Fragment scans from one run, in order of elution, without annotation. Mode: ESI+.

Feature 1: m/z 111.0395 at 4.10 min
79.017:379 82.021:147 87.003:257 87.029:126 88.024:999 91.033:122 96.008:148 97.027:456 99.015:217 100.026:127 100.982:35

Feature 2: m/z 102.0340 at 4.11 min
79.018:208 82.020:191 84.959:435 88.024:735 90.022:146 97.028:999

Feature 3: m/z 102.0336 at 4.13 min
81.018:194 81.881:85 84.960:999 88.024:149 90.019:112 97.027:288 102.034:90

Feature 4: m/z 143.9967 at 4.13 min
84.961:999 84.988:90 102.032:169 102.968:360 120.984:295 124.973:385 125.972:193 125.993:152 133.974:219 139.009:115 143.997:632

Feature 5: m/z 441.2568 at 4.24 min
89.059:148 103.076:293 117.089:88 131.067:125 189.111:108 193.189:100 233.072:84 251.083:88 253.839:116 285.794:101 287.182:82 295.367:102 298.841:111 313.041:112 315.879:85 349.821:101 350.170:140 367.868:112 373.217:93 379.797:136 403.862:128 405.967:105 412.848:89 421.859:111 430.701:172 438.314:92 439.247:149 441.261:999

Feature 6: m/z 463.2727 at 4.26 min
89.061:249 103.077:212 117.091:188 139.110:217 175.083:198 177.111:623 191.128:270 205.157:190 246.145:247 251.131:190 299.148:216 332.867:301 348.111:183 368.886:698 374.828:204 386.895:334 392.838:273 396.860:179 410.836:475 410.872:202 416.227:221 416.829:226 421.837:219 428.852:999 429.840:294 446.859:906 448.854:212 460.788:336

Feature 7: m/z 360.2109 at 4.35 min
131.086:117 133.086:136 193.947:111 205.144:85 219.115:88 225.899:120 231.141:100 235.932:102 253.910:192 262.919:108 270.882:123 273.020:62 280.941:70 284.881:74 294.898:74 299.913:91 300.905:84 312.879:135 320.907:41 331.213:69 332.211:69 340.865:53 346.385:70 349.367:64 357.698:73 358.248:59 358.703:62 360.212:999

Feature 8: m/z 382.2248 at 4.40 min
95.085:465 103.075:999 117.089:452 167.069:534 223.130:452 234.767:214 250.055:528 268.945:433 284.839:578 297.207:634 298.842:634 305.143:540 307.148:170 310.889:327 321.114:245 339.413:722 339.915:427 342.024:540 350.865:364 359.242:126 360.401:245 364.904:760 365.106:302 366.872:578 372.395:440 379.710:452

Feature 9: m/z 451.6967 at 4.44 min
98.975:87 147.101:121 170.996:114 173.102:78 176.086:79 205.004:185 214.988:84 232.997:123 275.008:134 293.017:91 308.162:75 311.033:150 342.188:75 349.021:124 367.021:155 377.258:74 391.028:111 396.849:143 407.326:112 414.873:106 431.183:243 431.677:92 440.185:999 440.691:610 441.683:151 448.764:212 449.279:321 449.767:74

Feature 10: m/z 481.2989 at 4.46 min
89.062:213 103.076:999 116.006:149 117.090:501 133.088:574 147.103:270 161.115:184 162.118:155 165.101:149 177.113:310 178.115:146 180.101:149 202.110:222 217.121:181 245.116:151 251.167:149 309.193:145 310.866:178 329.189:160 332.859:153 385.819:182 410.853:267 428.849:167 430.895:196 434.833:155 462.320:153 479.246:410 479.748:305

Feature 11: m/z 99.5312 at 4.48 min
79.019:672 88.024:670 88.077:83 91.026:261 93.086:140 97.030:999 97.115:21

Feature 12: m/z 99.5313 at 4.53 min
79.017:44 80.993:277 88.022:671 92.933:51 95.097:51 97.030:999

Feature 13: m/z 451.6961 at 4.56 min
103.078:760 134.090:311 140.989:248 147.095:409 170.997:262 175.150:416 186.986:248 189.165:592 207.052:257 216.102:248 217.120:253 228.787:267 232.996:896 235.170:424 251.079:255 265.095:318 274.913:236 306.146:271 349.006:271 367.014:353 393.361:262 401.893:241 417.231:330 431.178:924 431.226:278 440.188:915 440.696:700 441.191:999

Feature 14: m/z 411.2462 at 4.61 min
103.076:44 104.079:15 117.091:24 129.088:17 136.073:16 147.101:33 165.109:34 172.116:18 177.115:41 180.109:17 187.118:15 189.111:17 193.133:21 223.147:15 231.135:23 254.127:17 317.138:19 326.860:15 335.817:16 340.353:18 386.874:15 388.894:19 408.745:50 409.242:45 411.246:999

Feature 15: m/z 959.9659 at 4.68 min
206.991:101 305.147:55 408.862:71 410.840:62 422.265:66 464.927:96 476.277:64 507.289:110 697.010:86 735.776:57 748.598:60 785.663:58 793.714:91 810.118:54 810.309:82 818.268:74 820.659:93 848.620:84 871.146:65 884.575:43 889.608:35 908.565:67 922.079:67 936.953:45 956.044:53 957.971:83 958.023:85 959.969:999

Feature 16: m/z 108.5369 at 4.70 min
89.510:380 89.960:182 97.513:301 98.512:999

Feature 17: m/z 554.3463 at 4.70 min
101.060:118 103.076:999 117.091:440 118.094:148 133.082:73 135.100:102 147.101:577 161.119:187 177.112:186 193.145:80 195.111:128 199.094:164 202.118:106 243.129:85 249.171:125 274.890:125 283.176:80 311.901:77 341.233:73 369.246:75 395.770:74 444.532:70 495.276:74 521.307:69 521.805:133 551.316:132 552.295:263 552.797:233

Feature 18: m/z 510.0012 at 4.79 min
89.061:68 103.073:55 117.093:110 124.078:63 133.091:92 148.116:76 247.928:57 247.942:61 278.972:61 299.181:61 313.339:61 361.817:59 395.487:69 413.901:70 421.874:62 423.777:77 439.489:63 471.471:66 478.261:66 480.484:144 480.977:62 489.271:64 496.522:66 497.198:72 498.493:411 506.822:70 507.501:999 508.005:349

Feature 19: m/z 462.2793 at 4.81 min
89.061:31 103.079:67 117.092:68 117.130:16 147.101:46 161.118:56 165.103:52 189.104:21 191.126:18 205.145:21 219.149:16 238.150:31 241.139:19 255.136:18 261.162:16 297.680:20 305.131:17 368.881:16 368.897:17 387.237:23 391.228:17 392.831:40 428.847:40 446.859:56 459.268:60 459.769:116 460.275:75 462.280:999

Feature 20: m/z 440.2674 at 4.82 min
103.075:42 117.092:66 133.089:25 147.102:39 161.116:24 165.101:12 170.995:13 177.118:13 188.114:17 189.048:13 191.127:28 205.144:12 231.137:16 245.142:13 255.135:15 257.155:14 260.171:22 277.155:16 321.813:12 391.237:19 403.251:15 437.762:103 438.265:39 438.302:13 440.266:999

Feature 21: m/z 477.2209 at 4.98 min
95.085:24 117.095:25 135.125:19 193.085:30 267.168:19 295.869:35 314.378:19 317.188:23 317.347:24 340.388:23 353.312:22 361.175:22 370.365:23 370.900:24 388.862:27 389.202:30 402.800:25 405.198:200 406.198:68 427.180:27 429.330:28 430.865:26 454.108:23 455.864:27 457.866:33 463.457:28 467.650:29 477.222:999

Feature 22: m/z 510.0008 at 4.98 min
131.106:265 140.004:287 170.977:243 259.948:450 275.854:279 316.862:232 328.912:287 330.891:257 341.936:281 345.858:262 365.846:232 404.488:292 410.839:240 425.817:265 441.811:328 451.502:326 452.782:248 454.778:370 454.929:276 455.824:276 492.469:265 497.798:292 498.489:649 498.996:745 506.788:304 507.002:361 507.497:999 508.003:819

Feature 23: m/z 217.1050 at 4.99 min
142.080:83 154.004:39 157.083:49 167.816:24 174.977:45 182.111:67 188.972:120 194.002:48 210.973:106 217.105:999

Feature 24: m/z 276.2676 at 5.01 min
91.054:38 184.205:169 185.208:25 185.904:68 200.034:8 212.918:65 215.926:32 230.933:32 232.843:7 238.915:56 240.026:7 248.943:97 251.810:15 254.954:22 259.081:29 266.948:116 274.277:43 276.268:999

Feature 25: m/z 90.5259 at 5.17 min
79.018:466 88.022:999 89.019:533

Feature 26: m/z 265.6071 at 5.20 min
107.084:171 110.974:150 135.084:491 143.006:142 156.044:380 159.081:155 169.051:921 172.964:205 175.151:169 178.059:236 190.057:186 191.104:207 194.911:290 202.096:136 203.022:144 205.151:180 212.919:148 221.938:138 223.028:186 227.055:142 227.090:514 233.048:138 236.089:568 245.095:999 246.104:289 246.902:148 251.057:157 254.102:679

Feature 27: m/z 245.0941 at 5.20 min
124.993:84 133.969:110 135.080:292 140.981:43 143.003:80 143.026:114 143.057:96 145.018:101 160.045:137 173.019:82 178.057:321 187.041:70 193.050:42 194.076:57 194.913:78 202.974:52 204.033:91 209.027:85 217.068:81 223.915:165 227.060:66 228.103:172 228.253:124 235.071:81 236.091:242 237.051:89 237.105:134 245.097:999

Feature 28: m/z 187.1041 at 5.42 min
81.070:127 83.968:29 113.988:64 114.949:22 123.117:154 125.079:31 126.017:98 126.969:124 131.990:135 134.941:116 150.007:109 168.018:527 173.028:117 174.027:156 174.192:45 176.096:157 183.173:999 184.813:53 184.884:85 185.151:98 187.102:528

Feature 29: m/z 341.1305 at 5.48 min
136.921:103 154.933:276 172.943:97 190.954:350 192.951:42 196.874:28 208.958:58 223.892:47 241.144:49 253.050:69 261.102:45 261.169:95 264.869:37 269.917:61 298.896:44 301.895:54 302.885:42 305.110:98 312.889:60 323.112:114 326.864:62 330.880:62 338.893:65 339.198:107 339.255:39 339.291:50 339.379:77 341.128:999

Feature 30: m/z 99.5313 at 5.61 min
79.019:482 88.024:689 97.007:186 97.029:999

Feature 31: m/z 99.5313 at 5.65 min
79.017:569 87.004:301 88.001:139 88.023:999 91.008:29 96.007:127 97.030:818

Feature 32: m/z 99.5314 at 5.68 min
79.019:377 79.109:21 88.023:999 88.062:62 90.898:27 91.028:85 97.007:102 97.030:886 97.882:24

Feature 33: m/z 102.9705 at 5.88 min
79.521:346 84.959:999 88.525:313 90.529:396 95.263:260 99.531:421 102.969:518

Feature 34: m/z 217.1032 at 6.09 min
107.081:71 115.997:30 154.142:18 176.787:18 192.960:94 217.105:999

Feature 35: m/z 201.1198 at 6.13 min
113.985:789 123.120:264 141.957:188 150.007:433 167.990:300 168.018:999 170.963:305 173.023:237 182.975:354 186.031:259 191.033:479 191.055:207

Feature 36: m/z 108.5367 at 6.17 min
90.523:999 98.514:626

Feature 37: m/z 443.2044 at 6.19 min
131.111:59 151.098:50 195.123:110 201.915:85 222.969:82 247.170:56 277.006:86 278.005:47 328.894:62 339.258:47 346.721:73 350.862:50 363.245:83 363.311:372 365.144:202 370.317:45 383.153:135 398.101:54 401.173:279 406.157:89 419.181:295 420.179:94 421.178:68 424.829:57 437.196:223 438.198:63 441.180:88 443.207:999

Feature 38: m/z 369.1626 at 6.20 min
136.923:70 154.931:37 172.942:113 190.952:267 192.949:36 208.966:108 211.957:45 214.875:35 221.925:50 270.899:62 282.907:40 289.325:48 304.361:52 328.240:41 333.149:43 338.043:44 343.859:33 350.977:58 351.149:96 352.160:40 353.155:33 360.142:52 363.055:42 364.858:34 367.193:38 367.247:78 367.297:59 369.163:999

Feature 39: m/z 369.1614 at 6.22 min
119.085:32 136.921:73 154.930:97 172.945:227 185.996:29 188.031:57 190.954:515 192.885:44 193.948:33 199.095:33 207.052:73 208.965:187 212.917:30 239.932:39 265.159:35 289.194:31 299.871:42 305.163:50 306.223:67 315.835:42 334.144:44 343.151:60 349.716:73 351.158:95 352.153:70 367.294:54 367.375:29 369.162:999

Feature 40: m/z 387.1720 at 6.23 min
136.921:92 154.931:129 172.940:54 190.949:138 208.974:39 224.898:39 284.292:36 292.907:29 314.844:49 333.138:77 334.861:41 337.388:43 339.187:32 351.156:130 352.156:42 364.861:29 364.894:32 368.881:39 369.164:999 369.341:45 370.168:45 370.889:39 371.158:50 376.154:30 376.393:36 385.224:41 385.289:42 387.171:656

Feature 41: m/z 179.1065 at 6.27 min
83.085:486 97.991:323 98.011:106 116.003:508 116.928:292 134.014:367 139.020:331 139.955:318 141.974:601 144.000:287 159.967:380 162.008:999 175.044:283 176.965:380

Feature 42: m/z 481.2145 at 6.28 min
103.077:54 129.092:68 189.051:106 241.147:107 243.161:69 261.172:104 270.907:74 274.860:57 276.131:66 279.179:59 286.259:56 288.202:60 301.896:94 302.170:71 305.203:57 331.217:232 349.229:117 368.778:57 375.233:92 376.251:78 401.251:204 403.264:96 419.276:200 437.260:71 442.264:52 479.296:135 479.323:97 481.211:999

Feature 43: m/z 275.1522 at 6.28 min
194.082:68 214.954:34 221.775:72 232.933:40 233.072:159 239.131:235 248.092:70 248.929:50 252.939:43 257.146:37 257.960:51 258.086:24 258.147:63 258.244:34 258.885:134 259.134:13 259.255:40 262.049:56 273.157:49 273.243:56 275.154:999

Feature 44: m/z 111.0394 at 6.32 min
88.022:669 97.032:999 99.012:867

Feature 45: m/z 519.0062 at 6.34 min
87.045:131 123.084:109 151.159:153 195.990:127 205.096:149 225.075:112 229.122:106 257.104:146 301.093:106 320.922:105 321.127:104 328.888:132 332.401:124 363.158:180 368.456:131 381.187:162 396.245:168 451.481:119 469.836:132 482.292:132 489.502:108 497.148:116 498.489:695 504.054:158 507.495:999 508.010:256 510.806:135 515.211:125

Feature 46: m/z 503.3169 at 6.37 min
133.088:490 222.927:263 223.146:252 249.112:198 293.181:266 303.896:236 316.390:196 338.884:207 352.873:209 359.202:281 359.683:349 360.870:349 391.261:198 392.164:223 396.851:286 403.742:196 409.859:216 418.801:209 419.368:205 431.271:239 434.137:279 437.855:218 443.493:216 453.130:245 458.311:194 478.261:243 496.314:196 503.315:999

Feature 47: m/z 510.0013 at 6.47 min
113.059:177 117.093:208 146.085:179 210.118:202 227.927:210 252.948:229 267.996:204 279.115:249 320.927:204 321.124:253 321.968:200 341.922:173 361.040:214 361.945:264 366.152:169 386.041:264 395.486:628 451.535:198 451.941:181 487.818:206 489.805:198 498.492:352 500.772:262 507.303:245 507.494:999 507.835:202 508.018:202 508.358:325

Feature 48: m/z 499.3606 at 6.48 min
89.061:58 103.074:26 117.089:29 131.106:47 133.083:37 177.115:45 218.110:32 221.137:39 231.121:30 237.056:22 239.163:31 248.916:43 252.267:24 259.086:24 284.179:26 284.261:25 321.115:25 335.954:23 380.224:26 403.230:24 411.839:27 416.189:24 426.846:25 438.941:23 472.797:29 476.275:23 476.782:31 499.360:999

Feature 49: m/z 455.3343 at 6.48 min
132.983:112 133.083:166 173.082:122 177.108:159 238.907:94 264.146:175 281.940:121 300.856:118 301.132:112 301.163:91 303.190:101 310.886:112 323.196:177 325.243:118 349.848:150 367.335:105 368.862:98 385.823:105 386.876:98 429.963:122 432.153:104 433.203:135 443.397:94 445.236:168 451.200:146 453.225:191 453.281:123 455.334:999

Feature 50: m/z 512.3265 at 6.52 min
89.060:342 99.988:247 140.952:275 169.081:220 174.092:330 239.148:226 247.874:358 248.910:220 252.196:302 256.231:272 257.184:229 309.159:229 312.960:309 330.181:336 333.180:220 373.171:443 387.950:266 431.725:247 431.954:370 440.220:513 454.794:229 475.832:351 489.274:266 491.006:232 498.496:965 507.483:354 507.995:373 512.325:999

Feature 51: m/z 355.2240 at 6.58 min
99.115:34 183.078:40 187.025:47 196.085:38 207.052:111 233.077:44 240.111:45 249.065:45 251.087:56 256.892:39 267.177:51 277.098:38 290.895:38 296.037:57 298.867:42 303.107:48 303.197:50 308.915:39 311.707:50 314.277:34 322.122:41 323.069:49 334.225:45 334.904:32 336.906:59 341.708:51 353.285:37 355.224:999

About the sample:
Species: Homo sapiens
Acquired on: maXis
Preparation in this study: Skin swabbed with moist swab (50% ethanol), extracted in ethanol-water 1:1, internal standards sulfadimethoxine and sulfachloropyridazine; reverse phase C18, ESI positive, maXis QTOF.
Material: facial skin swab
Clinical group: healthy
Method: C18 reverse phase, ESI positive, maXis
Extract: ethanol-water 1:1
Data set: Shiseido skin samples
